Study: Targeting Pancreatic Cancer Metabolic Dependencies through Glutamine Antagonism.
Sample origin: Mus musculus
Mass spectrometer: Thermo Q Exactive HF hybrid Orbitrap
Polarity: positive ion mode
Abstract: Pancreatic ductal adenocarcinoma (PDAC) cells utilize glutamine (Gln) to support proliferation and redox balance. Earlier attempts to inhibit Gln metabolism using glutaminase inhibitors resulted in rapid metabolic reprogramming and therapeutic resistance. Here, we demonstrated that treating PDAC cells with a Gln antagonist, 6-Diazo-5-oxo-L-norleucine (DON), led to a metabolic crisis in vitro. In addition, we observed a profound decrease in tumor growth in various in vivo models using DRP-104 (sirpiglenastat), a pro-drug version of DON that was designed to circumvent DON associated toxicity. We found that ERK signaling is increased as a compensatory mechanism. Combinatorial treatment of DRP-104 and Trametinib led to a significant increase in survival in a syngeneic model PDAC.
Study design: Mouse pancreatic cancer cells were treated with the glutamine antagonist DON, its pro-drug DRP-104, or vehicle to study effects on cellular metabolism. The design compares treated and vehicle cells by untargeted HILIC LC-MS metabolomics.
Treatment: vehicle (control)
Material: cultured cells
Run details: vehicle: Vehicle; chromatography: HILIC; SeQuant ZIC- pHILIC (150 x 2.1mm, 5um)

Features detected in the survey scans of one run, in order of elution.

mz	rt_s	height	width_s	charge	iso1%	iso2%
407.1987	467	8.8e4	18	-	-	-
817.6479	467	5.0e4	35	-	-	-
800.6140	467	4.9e4	44	-	-	-
213.0409	467	4.6e4	24	-	-	-
138.1218	467	4.3e4	12	-	-	-
78.0376	467	4.2e4	19	-	-	-
216.7267	467	3.6e4	28	-	-	-
487.6481	467	3.5e4	12	-	-	-
121.8189	467	3.5e4	20	-	-	-
136.9880	468	2.4e5	18	-	-	-
121.8857	468	2.3e5	21	-	-	-
121.9299	468	2.3e5	13	-	-	-
78.0323	468	2.1e5	10	-	-	-
78.0096	468	1.9e5	11	-	-	-
137.0631	468	1.6e5	22	-	-	-
78.0434	468	8.8e4	19	-	-	-
137.5370	468	8.8e4	23	-	-	-
121.8639	468	8.3e4	16	-	-	-
121.9202	468	7.7e4	18	-	-	-
78.0268	468	7.3e4	17	-	-	-
78.0257	468	6.5e4	26	-	-	-
121.9168	468	5.6e4	21	-	-	-
79.0423	468	5.3e4	24	-	-	-
763.5958	468	5.1e4	31	-	-	-
212.0635	468	5.0e4	6	-	-	-
121.9044	468	4.8e4	14	-	-	-
121.9351	468	4.3e4	23	-	-	-
244.1900	468	3.9e4	29	-	-	-
173.1283	468	3.8e4	10	-	-	-
249.1843	468	3.5e4	24	-	-	-
228.1226	468	3.5e4	36	-	-	-
74.0873	469	1.5e5	17	-	-	-
137.4266	469	1.1e5	5	-	-	-
121.9130	469	9.4e4	21	-	-	-
78.0355	469	7.8e4	21	-	-	-
77.9985	469	6.5e4	9	-	-	-
121.9366	469	4.6e4	9	-	-	-
93.7609	469	4.5e4	26	-	-	-
95.0859	469	4.4e4	21	-	-	-
121.9311	471	1.8e5	21	-	-	-
137.1044	471	1.7e5	5	-	-	-
78.0336	471	1.4e5	5	-	-	-
83.0610	471	8.5e4	76	-	-	-
80.0501	471	8.0e4	10	-	-	-
78.0235	471	6.9e4	14	-	-	-
121.9119	471	6.7e4	31	-	-	-
121.9186	471	6.1e4	41	-	-	-
96.0641	471	5.3e4	31	-	-	-
487.8159	471	4.8e4	20	-	-	-
121.8895	471	4.8e4	12	-	-	-
327.1652	471	3.9e4	22	-	-	-
121.8642	471	3.7e4	29	-	-	-
130.0232	471	3.4e4	8	-	-	-
400.1813	472	1.2e5	17	-	-	-
171.0764	472	9.3e4	7	-	-	-
127.0727	472	6.3e4	16	-	-	-
139.0897	472	6.1e4	19	-	-	-
129.0658	472	4.2e4	20	-	-	-
384.2196	472	4.1e4	50	-	-	-
213.1226	473	1.9e5	159	-	-	-
139.1490	473	6.1e4	8	-	-	-
86.0827	473	5.4e4	15	-	-	-
86.1117	473	5.0e4	14	-	-	-
419.3142	473	4.3e4	47	-	-	-
187.1269	473	3.8e4	17	-	-	-
531.4061	474	4.2e4	16	-	-	-
143.0815	474	4.0e4	48	-	-	-
376.0461	474	3.6e4	8	-	-	-
371.3145	476	4.5e4	88	-	-	-
121.9330	477	6.7e4	40	-	-	-
278.6120	477	6.2e4	28	-	-	-
313.0511	477	5.1e4	17	-	-	-
146.1651	477	4.1e4	42	-	-	-
215.0937	478	2.1e5	124	-	-	-
88.0762	478	2.0e5	8	-	-	-
748.6183	478	1.0e5	23	-	-	-
212.8285	478	5.2e4	10	-	-	-
215.1019	478	5.0e4	118	-	-	-
760.6189	478	4.1e4	43	-	-	-
578.2721	478	3.7e4	33	-	-	-
212.1520	480	2.1e5	15	-	-	-
189.0869	480	4.3e4	15	-	-	-
355.2872	480	4.3e4	93	-	-	-
121.9530	480	3.9e4	22	-	-	-
280.2629	480	3.6e4	31	-	-	-
227.1746	480	3.6e4	19	-	-	-
782.5650	481	9.9e4	54	1	48	-
211.3680	481	4.9e4	30	-	-	-
212.0629	481	4.4e4	22	-	-	-
129.0659	481	3.5e4	23	-	-	-
473.1760	483	5.5e4	11	-	-	-
121.9080	484	1.5e5	13	-	-	-
150.0248	484	6.6e4	16	-	-	-
212.2080	484	6.0e4	8	-	-	-
214.2522	484	4.6e4	59	-	-	-
176.0375	484	4.3e4	18	-	-	-
211.1556	484	4.0e4	35	-	-	-
200.0359	486	9.8e4	15	-	-	-
118.0653	486	7.2e4	27	-	-	-
212.1262	486	6.8e4	19	-	-	-
138.0785	486	3.9e4	14	-	-	-
138.0198	486	3.8e4	16	-	-	-
157.0646	486	3.7e4	11	-	-	-
106.0490	486	3.5e4	20	-	-	-
87.0269	487	1.5e5	14	-	-	-
121.8851	487	1.1e5	15	-	-	-
227.0787	487	7.1e4	15	-	-	-
108.0602	487	5.8e4	16	-	-	-
194.0219	487	4.9e4	11	-	-	-
809.5843	487	4.4e4	30	-	-	-
411.1226	487	4.4e4	17	-	-	-
157.0714	488	1.6e5	15	-	-	-
78.0099	488	9.4e4	11	-	-	-
144.0808	488	7.9e4	10	-	-	-
89.0424	488	4.6e4	15	-	-	-
111.0593	490	7.6e4	15	-	-	-
136.0620	490	6.3e4	9	-	-	-
159.0915	490	5.4e4	16	-	-	-
105.0565	490	4.7e4	15	-	-	-
88.0399	490	4.3e4	18	-	-	-
150.0262	490	4.3e4	8	-	-	-
164.0918	491	8.2e4	18	-	-	-
211.9840	491	6.5e4	11	-	-	-
151.0577	491	5.9e4	18	-	-	-
213.0416	491	5.4e4	20	-	-	-
367.1966	491	4.1e4	32	-	-	-
146.0600	492	1.0e5	18	-	-	-
78.0092	492	9.1e4	7	-	-	-
461.1372	492	5.9e4	18	-	-	-
163.1329	492	5.1e4	32	-	-	-
656.2505	492	4.1e4	69	-	-	-
121.9285	494	1.1e5	20	-	-	-
144.0809	494	5.7e4	5	-	-	-
284.1596	494	4.4e4	32	-	-	-
341.1809	494	3.6e4	26	-	-	-
106.0502	495	2.1e5	16	-	-	-
129.1023	495	1.6e5	16	-	-	-
487.6306	495	5.8e4	18	-	-	-
193.0947	495	3.4e4	20	-	-	-
121.9051	497	1.1e5	6	-	-	-
78.0306	497	7.2e4	5	-	-	-
161.0921	497	6.0e4	18	-	-	-
125.1074	497	5.6e4	55	-	-	-
233.9146	499	2.4e5	69	-	-	-
121.8832	499	8.4e4	9	-	-	-
84.0814	499	6.6e4	18	-	-	-
385.2547	499	5.9e4	17	-	-	-
252.0483	499	5.5e4	14	-	-	-
146.0602	499	4.1e4	5	-	-	-
794.6013	499	3.8e4	66	-	-	-
212.0334	499	3.8e4	9	-	-	-
103.9558	500	1.0e5	60	-	-	-
212.1517	501	2.1e5	15	-	-	-
105.9539	501	5.4e4	76	-	-	-
410.1636	501	4.1e4	27	-	-	-
222.0971	503	1.2e5	18	-	-	-
112.0292	503	7.5e4	20	-	-	-
121.8850	503	7.3e4	16	-	-	-
121.9295	503	7.2e4	8	-	-	-
121.9075	504	9.0e4	7	-	-	-
78.0322	504	6.7e4	19	-	-	-
78.0210	504	4.9e4	16	-	-	-
487.6396	504	4.7e4	4	-	-	-
252.0483	504	4.1e4	10	-	-	-
96.0448	505	6.3e4	28	-	-	-
282.0480	507	2.0e5	18	1	9	-
509.1586	507	1.6e5	14	1	20	-
227.1137	507	1.3e5	22	1	14	-
478.1646	507	8.6e4	21	-	-	-
168.0655	507	5.0e4	20	-	-	-
126.0552	507	4.5e4	25	-	-	-
95.0245	507	4.4e4	22	-	-	-
94.0404	507	4.3e4	17	-	-	-
113.0478	508	1.4e5	16	-	-	-
78.0100	508	6.1e4	8	-	-	-
111.0556	509	8.9e4	26	-	-	-
121.9090	509	8.7e4	8	-	-	-
245.0894	509	3.6e4	14	-	-	-
145.9854	510	1.3e5	89	-	-	-
224.1123	510	7.2e4	24	-	-	-
78.0111	510	6.6e4	10	-	-	-
98.0605	512	2.4e5	16	-	-	-
224.1129	512	7.3e4	9	-	-	-
121.9302	512	6.9e4	17	-	-	-
213.0396	513	4.4e4	8	-	-	-
211.1565	513	3.8e4	5	-	-	-
212.1501	514	1.8e5	9	-	-	-
121.8854	514	7.5e4	10	-	-	-
191.1026	514	7.1e4	26	-	-	-
217.0681	516	4.4e4	15	-	-	-
417.1224	516	4.4e4	13	-	-	-
237.9108	516	4.4e4	74	-	-	-
212.0347	516	3.7e4	9	-	-	-
236.0725	517	2.4e5	46	-	-	-
395.1410	517	2.1e5	12	-	-	-
229.1544	517	5.8e4	22	-	-	-
205.1179	517	5.5e4	17	-	-	-
295.1280	517	5.4e4	18	-	-	-
194.0481	518	8.5e4	24	-	-	-
252.0486	518	4.3e4	13	-	-	-
